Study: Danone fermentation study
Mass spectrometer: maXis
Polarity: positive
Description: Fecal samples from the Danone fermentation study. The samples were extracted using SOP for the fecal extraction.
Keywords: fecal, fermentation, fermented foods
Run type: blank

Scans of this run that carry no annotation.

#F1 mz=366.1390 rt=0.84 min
dominant: 366.1401 | minor: 195.0505 / 215.0095 / 243.0932 / 248.9670 / 253.0806 / 289.8648 / 309.8351 / 337.2069 / 339.2197 | trace: 202.9548 / 215.9368 / 220.9920 / 325.9685

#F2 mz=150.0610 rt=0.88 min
dominant: 105.0308 | major: 150.0649 | minor: 104.0062 / 122.0198 / 132.0079

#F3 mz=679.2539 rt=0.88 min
dominant: 365.1371 | major: 337.1049 / 366.1407 | minor: 337.0476 / 338.1042 / 339.1166 / 367.1374 | trace: 232.9289 / 305.1267 / 322.9947 / 334.7593 / 337.8767 / 365.0268 / 366.0113 / 366.0450 / 409.9813 / 450.8043 / 504.5316 / 524.9865 / 567.5519 / 640.3345 / 674.6046

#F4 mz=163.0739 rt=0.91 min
dominant: 163.0760 | major: 105.0309 | minor: 116.9672

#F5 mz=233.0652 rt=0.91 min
dominant: 105.0334 | major: 160.9912 / 178.9971 / 182.9775 / 197.0125 / 218.0847 | minor: 158.9690 / 163.0741 / 170.9095 / 174.0706 / 196.9536 / 209.0648 / 215.0170 / 223.0483 / 228.9332 / 230.0384

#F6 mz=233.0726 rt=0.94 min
dominant: 209.0650 | major: 105.0230 / 149.0150 / 178.9980 / 197.0097 / 207.0542 / 215.0392 / 219.0273 | minor: 150.9750 / 178.9183 / 215.0188

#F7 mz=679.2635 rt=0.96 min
dominant: 365.1349 | major: 337.1046 | minor: 338.1115 / 366.1396 | trace: 145.0314 / 249.1838 / 343.3684 / 354.8407 / 367.1424 / 397.8953 / 446.4611 / 458.4964 / 503.2967 / 506.8411 / 514.8524 / 600.8849 / 632.9270 / 643.0028

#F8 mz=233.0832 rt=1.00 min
dominant: 105.0342 / 197.0110 / 209.0643 | major: 181.0600 / 197.9909 / 210.0511 / 214.9188 / 215.0203 / 216.9498 / 218.0426 / 230.0848 | minor: 105.0190 / 106.0361 / 113.9707 / 128.0604 / 179.0051 / 180.8999 / 190.9619

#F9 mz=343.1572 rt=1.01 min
dominant: 163.0749 | major: 105.0322 | minor: 164.0773 | trace: 126.9825 / 128.0582 / 212.9698 / 223.0142 / 249.0339 / 276.0182 / 283.0100 / 312.9083 / 327.2837 / 341.1317

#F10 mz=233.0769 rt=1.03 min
dominant: 233.0764 | major: 105.0333 / 215.0182 | minor: 106.0347 / 165.9820 / 180.0084 / 180.8914 / 197.0157 / 209.0408 / 209.0668 | trace: 179.0004 / 188.9289

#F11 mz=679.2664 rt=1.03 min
dominant: 337.1052 / 365.1359 | minor: 338.1035 / 365.0674 / 366.1444 / 367.1450 | trace: 229.8705 / 303.8554 / 338.1288 / 366.0883 / 366.2025 / 399.0832 / 401.8498 / 436.9651 / 455.1910 / 480.9451 / 553.0065 / 584.7891 / 623.4098 / 634.0485 / 638.6520 / 670.3403

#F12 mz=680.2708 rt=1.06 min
dominant: 365.1364 | major: 337.1068 | minor: 338.1068 / 366.1434 | trace: 248.0519 / 268.9084 / 272.1354 / 298.9458 / 324.8536 / 331.8684 / 350.0427 / 364.1547 / 367.1458 / 368.1381 / 500.3080 / 526.9526 / 558.9252 / 574.0378 / 588.6097 / 588.8062 / 601.7714 / 633.9196

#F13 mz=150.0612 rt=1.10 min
dominant: 105.0308 | major: 106.0347 / 150.0597 | minor: 77.0361 / 107.8654 / 110.9725 / 131.9276 / 131.9974

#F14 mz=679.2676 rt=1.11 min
dominant: 337.1066 / 365.1357 | major: 366.1413 | minor: 315.0355 / 338.1086 | trace: 83.0210 / 193.8497 / 210.9026 / 270.9887 / 285.0282 / 365.0157 / 365.0821 / 368.1584 / 376.8600 / 404.9649 / 441.2910 / 455.3184 / 470.0881 / 498.1066 / 553.9711 / 612.8218 / 622.7972

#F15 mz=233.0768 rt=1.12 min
dominant: 233.0759 | minor: 98.9752 / 105.0326 / 128.9826 / 132.1006 / 136.9275 / 160.9899 / 178.9901 / 179.9998 / 191.9396 / 209.0291 / 209.0625 / 215.0205 / 223.0715

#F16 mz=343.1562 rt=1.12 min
dominant: 163.0741 | minor: 105.0334 / 164.0807 | trace: 106.0298 / 152.0552 / 165.0784 / 213.0445 / 227.1391 / 255.8924 / 331.2118 / 335.1308 / 343.1570

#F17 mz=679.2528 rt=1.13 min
dominant: 365.1355 | major: 337.1024 / 366.1374 | minor: 190.0313 / 338.1096 / 367.1530 | trace: 210.8982 / 312.8294 / 316.8890 / 362.1878 / 365.0385 / 365.9201 / 378.8127 / 382.3593 / 406.8472 / 510.7752 / 516.9127 / 570.9438 / 574.5106 / 581.1238 / 583.5286 / 616.9963

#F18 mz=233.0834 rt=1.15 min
dominant: 197.0124 / 215.0212 | major: 105.0326 / 106.0398 / 112.9907 / 125.9829 / 149.0421 / 190.0502 / 193.0317 / 193.9324 / 205.9032 / 209.0689 / 226.0509 | minor: 218.0696

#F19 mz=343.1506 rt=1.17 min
dominant: 163.0748 | minor: 105.0326 / 164.0797 | trace: 105.0112 / 106.0328 / 140.0591 / 149.0598 / 158.9191 / 314.8731 / 322.0436

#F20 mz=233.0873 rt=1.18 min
dominant: 209.0635 / 215.0191 | major: 106.0384 / 179.0027 / 180.0029 / 213.8123 / 221.0755 | minor: 105.0289 / 173.0812 / 209.9617 / 211.9555 / 218.0661

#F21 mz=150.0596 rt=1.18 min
dominant: 105.0333 / 150.0609 | minor: 84.9576 / 95.0505 / 106.0404 / 110.0270 / 122.0197 / 128.0179 / 132.0019 / 137.0343

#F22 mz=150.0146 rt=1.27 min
dominant: 105.0335 | major: 150.0133 | minor: 88.0122 / 90.8999 / 95.0411 / 99.0044 / 126.9971 / 132.0041 / 141.0000

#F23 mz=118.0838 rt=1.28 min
dominant: 118.0854 | minor: 94.9463

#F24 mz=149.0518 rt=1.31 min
dominant: 105.0308 | minor: 88.0141 / 95.0460 / 106.0374 / 122.0212 / 130.0065 / 131.9987 / 143.8159

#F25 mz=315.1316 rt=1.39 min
dominant: 149.0584 | minor: 105.0310 / 150.0618

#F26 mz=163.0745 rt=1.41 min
dominant: 105.0319 / 163.0733 | minor: 84.9571 / 139.9777 / 145.0628 | trace: 95.0533 / 100.9941 / 106.0399 / 118.9374 / 125.9593 / 131.0471 / 159.9646

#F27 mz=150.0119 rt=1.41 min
dominant: 105.0317 | minor: 84.9583 / 106.0339 / 128.0193 / 131.9973 / 137.0470 / 147.0640 / 150.0136

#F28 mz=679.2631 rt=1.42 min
dominant: 365.1346 | major: 337.1018 | minor: 338.1052 / 366.1348 | trace: 120.9844 / 179.0031 / 243.0978 / 312.8792 / 337.0113 / 365.2136 / 367.1369 / 367.9592 / 425.8238 / 461.7938 / 468.0349 / 496.0399 / 509.0743 / 569.3656 / 615.0649 / 617.8840 / 619.0377 / 654.1268

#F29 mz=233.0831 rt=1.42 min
dominant: 105.0301 / 209.0635 | major: 197.0092 / 221.1153 | minor: 131.9310 / 160.9944 / 179.0026 / 179.1078 / 187.0193 / 187.1441 / 193.9879 / 196.1082 / 200.0611 / 205.8635 / 211.9377 / 215.0261 / 218.0515 / 218.0691 / 221.0557 / 226.9639 / 227.9609

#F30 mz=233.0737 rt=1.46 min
dominant: 179.0005 / 209.0709 / 215.0227 | major: 105.0242 / 140.9846 / 144.9197 / 172.9581 / 188.0618 / 191.9605 / 196.9683 / 197.0157 / 209.0501 / 218.0771 | minor: 106.0361 / 114.9216 / 163.0303 / 196.0887 / 209.0267 / 214.1184 / 217.7814 / 218.1393 / 227.9585

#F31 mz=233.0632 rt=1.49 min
dominant: 105.0329 | major: 77.0311 / 143.0861 / 159.9693 / 160.9857 / 161.0123 / 187.0838 / 189.0143 / 197.0101 / 209.0625 / 215.0210 / 218.0730 / 221.1491 | minor: 145.9281 / 175.0797 / 191.0146 / 198.0162 / 201.8647 / 214.9963 / 228.9621 / 229.9432

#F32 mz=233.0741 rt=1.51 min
dominant: 233.0763 | minor: 105.0323 / 182.9744 / 197.0088 / 209.0541 | trace: 131.0848 / 194.9305 / 215.0011 / 215.0222 / 217.0746 / 217.1068 / 218.0728 / 228.9584

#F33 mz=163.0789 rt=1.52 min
dominant: 105.0302 | major: 117.9774 | minor: 77.0385 / 106.0347 / 123.0428 / 140.9901 / 143.0554 / 149.9758

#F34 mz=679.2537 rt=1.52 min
dominant: 365.1352 | major: 337.1035 / 366.1378 | minor: 337.0483 / 338.1086 / 365.0712 | trace: 105.0286 / 161.9954 / 163.0769 / 278.8640 / 283.0146 / 337.1812 / 345.1468 / 369.8394 / 378.9966 / 424.0320 / 584.4893 / 589.9815 / 596.9236 / 637.5456 / 642.2709 / 657.8892

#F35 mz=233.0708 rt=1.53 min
dominant: 105.0308 | major: 197.0094 / 209.0689 / 218.0699 | minor: 113.9645 / 160.9917 / 179.0002 / 192.8838 / 211.0807 / 215.0216 / 216.0286

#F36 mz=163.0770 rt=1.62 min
dominant: 105.0314 | minor: 106.9888 / 119.9709

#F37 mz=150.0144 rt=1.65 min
dominant: 105.0331 | major: 150.0117 | minor: 77.0373 / 95.0484 / 106.0330 / 122.0202 / 128.0375 / 132.0077 / 132.9774

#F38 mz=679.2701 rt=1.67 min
dominant: 337.1039 / 365.1377 | minor: 338.1100 / 365.0810 / 366.1355 / 419.9412 | trace: 107.9656 / 138.9852 / 245.1016 / 280.0078 / 338.0587 / 338.1494 / 343.0264 / 366.0848 / 367.1523 / 397.4792 / 495.8773 / 550.0493 / 594.4073 / 629.2758 / 646.5071 / 666.2269

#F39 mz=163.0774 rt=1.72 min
dominant: 105.0307 | minor: 74.9305 / 81.0685 / 119.9764 / 127.0329 / 140.9854 / 152.0740 / 160.0699 | trace: 84.9550 / 99.0572 / 106.8572 / 145.0179

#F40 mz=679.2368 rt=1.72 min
dominant: 337.1039 / 365.1374 | minor: 338.1052 / 366.1382 | trace: 243.0854 / 343.0100 / 367.1450 / 544.0900 / 568.3817

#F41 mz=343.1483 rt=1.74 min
dominant: 163.0744 | minor: 105.0318 / 164.0757 | trace: 149.0569 / 183.9839 / 191.0560 / 201.0717 / 250.0757 / 256.9081 / 260.9447 / 265.0135 / 267.0070 / 272.9129 / 287.0199 / 293.0647 / 298.8985 / 299.1493 / 300.8427 / 301.8615 / 319.3672

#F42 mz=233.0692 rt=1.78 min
dominant: 105.0308 / 209.0602 | major: 82.0608 / 189.0404 / 191.0557 / 215.0148 / 219.0149 | minor: 84.9568 / 169.0213 / 178.0577 / 191.9427 / 215.0635 / 230.0453

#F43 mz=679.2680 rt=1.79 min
dominant: 337.1017 / 365.1330 | minor: 338.1059 / 366.1404 | trace: 223.0260 / 229.8413 / 299.8075 / 306.7781 / 327.7067 / 364.0991 / 365.0704 / 424.7915 / 445.2918 / 504.3829 / 504.7595 / 537.9553 / 617.6586 / 628.2070 / 630.2797 / 637.3577 / 638.3387

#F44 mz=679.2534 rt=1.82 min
dominant: 365.1361 | major: 337.1044 | minor: 338.1046 / 366.1425 | trace: 338.2130 / 339.1059 / 365.0684 / 367.1634 / 406.0401 / 447.0465 / 462.4673 / 521.2194 / 538.0818

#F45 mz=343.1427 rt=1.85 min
dominant: 163.0752 | major: 105.0320 | minor: 164.0807 | trace: 106.0311 / 122.0781 / 123.0432 / 149.0629 / 155.1059 / 167.0980 / 227.0569 / 228.9814 / 283.0310 / 283.0925 / 294.8903 / 320.8871 / 330.2513

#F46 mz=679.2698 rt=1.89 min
dominant: 365.1342 | major: 337.1060 | minor: 338.1103 / 366.1376 | trace: 162.1739 / 163.0723 / 178.9987 / 197.0045 / 232.9976 / 267.0636 / 336.9214 / 356.1680 / 367.1403 / 368.1448 / 391.0808 / 402.9951 / 476.9366 / 506.2863 / 526.5033 / 571.5304 / 613.8963 / 619.9301

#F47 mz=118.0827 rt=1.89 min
dominant: 118.0837 | minor: 76.9307

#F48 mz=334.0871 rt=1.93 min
dominant: 149.0579 | minor: 105.0303 / 148.8816 / 150.0637 / 151.0621 / 161.9987 / 197.0118 | trace: 149.0267 / 151.0951 / 160.9914 / 176.9846 / 180.0013 / 181.0396 / 229.0112 / 233.0751 / 257.0780 / 266.8963 / 285.0667 / 286.9061 / 290.9730 / 309.0764 / 332.0939

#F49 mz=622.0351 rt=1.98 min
dominant: 622.0272 | minor: 215.0233 / 229.0362 / 245.9382 / 285.9560 / 337.1077 / 342.9873 / 349.9674 / 365.1271 / 365.9904 / 389.8049 / 392.9669 / 394.9523 / 409.4926 / 445.9026 / 456.9135 / 480.4724 / 529.4194 / 537.1438 / 540.0010 / 548.1100 / 563.9762

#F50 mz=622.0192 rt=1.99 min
dominant: 622.0273 | minor: 149.0585 / 183.9245 / 244.9266 / 264.9093 / 285.9468 / 309.1290 / 309.9478 / 330.9530 / 337.1013 / 349.7767 / 365.1530 / 391.4478 / 453.4993 / 454.9742 / 492.9223 / 497.4490 / 526.2623 / 540.0209 / 560.8734 / 561.9626 / 610.6485

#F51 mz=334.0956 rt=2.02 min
dominant: 149.0591 | major: 150.0619 | minor: 105.0314 / 151.0640 / 321.0636 / 334.0939 | trace: 89.0623 / 95.0398 / 105.0081 / 149.1328 / 151.0207 / 191.0008 / 197.0107 / 215.0169 / 246.9894 / 263.0825 / 268.8993 / 271.1668 / 281.9341 / 285.0673 / 285.9374 / 313.0405

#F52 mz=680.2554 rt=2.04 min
dominant: 365.1367 | major: 337.1048 / 366.1366 | minor: 338.1093 | trace: 263.7283 / 365.2189 / 367.1369 / 398.9690 / 546.1686 / 596.2886 / 617.0331 / 627.1467 / 637.5458

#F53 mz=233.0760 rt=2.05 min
dominant: 233.0783 | minor: 105.0320 / 143.9899 / 197.0140 / 209.0533 / 215.0222 / 228.9332 | trace: 84.0788 / 125.9985 / 160.9860 / 161.9895 / 163.0592 / 179.0008 / 190.9896 / 197.0517 / 197.2382 / 200.0149 / 204.9442 / 209.9876 / 218.0708 / 220.0663 / 226.0269

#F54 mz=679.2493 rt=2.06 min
dominant: 337.1069 / 365.1346 | major: 366.1386 | minor: 243.0991 / 338.1069 / 365.0829 / 367.1407 / 513.8291 | trace: 149.0680 / 163.0723 / 335.7947 / 337.0185 / 339.1101 / 398.8678 / 410.8397 / 498.5649 / 556.4985 / 562.2991 / 617.5345 / 630.9073 / 637.5416 / 675.9996

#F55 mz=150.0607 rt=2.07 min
dominant: 105.0302 / 150.0636 | major: 106.0366 | minor: 84.9576 / 107.0879 / 110.0109 / 132.0060

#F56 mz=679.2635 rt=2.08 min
dominant: 365.1372 | major: 337.1042 / 366.1352 | minor: 338.1052 | trace: 243.0974 / 308.8869 / 312.1393 / 365.0628 / 365.2290 / 439.1116 / 451.0506 / 459.6786 / 481.0943 / 493.0544 / 500.7502 / 518.7941 / 524.4719 / 600.8704 / 605.9526

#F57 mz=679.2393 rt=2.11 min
dominant: 365.1349 | major: 337.1037 | minor: 338.1058 / 366.1391 | trace: 313.9053 / 354.9166 / 367.1498 / 439.9869 / 556.9739 / 635.9344

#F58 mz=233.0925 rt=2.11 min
dominant: 105.0330 / 197.0135 | major: 215.0193 | minor: 111.0451 / 162.9880 / 178.9940 / 185.9243 / 190.9576 / 193.9321 / 197.0605 / 209.0656 / 217.1107 / 218.0736

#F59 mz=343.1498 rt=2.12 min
dominant: 163.0749 | minor: 105.0322 / 164.0786 | trace: 77.0411 / 133.0986 / 165.0916 / 323.0583 / 340.3685

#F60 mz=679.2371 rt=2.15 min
dominant: 365.1352 | major: 337.1049 | minor: 338.1081 / 366.1443 | trace: 124.8404 / 151.8645 / 164.0776 / 176.9627 / 243.1467 / 316.9290 / 323.9320 / 339.0005 / 339.1172 / 365.0860 / 366.3562 / 412.7523 / 436.8007 / 449.8430 / 531.5382 / 545.9214 / 601.9796 / 630.5034
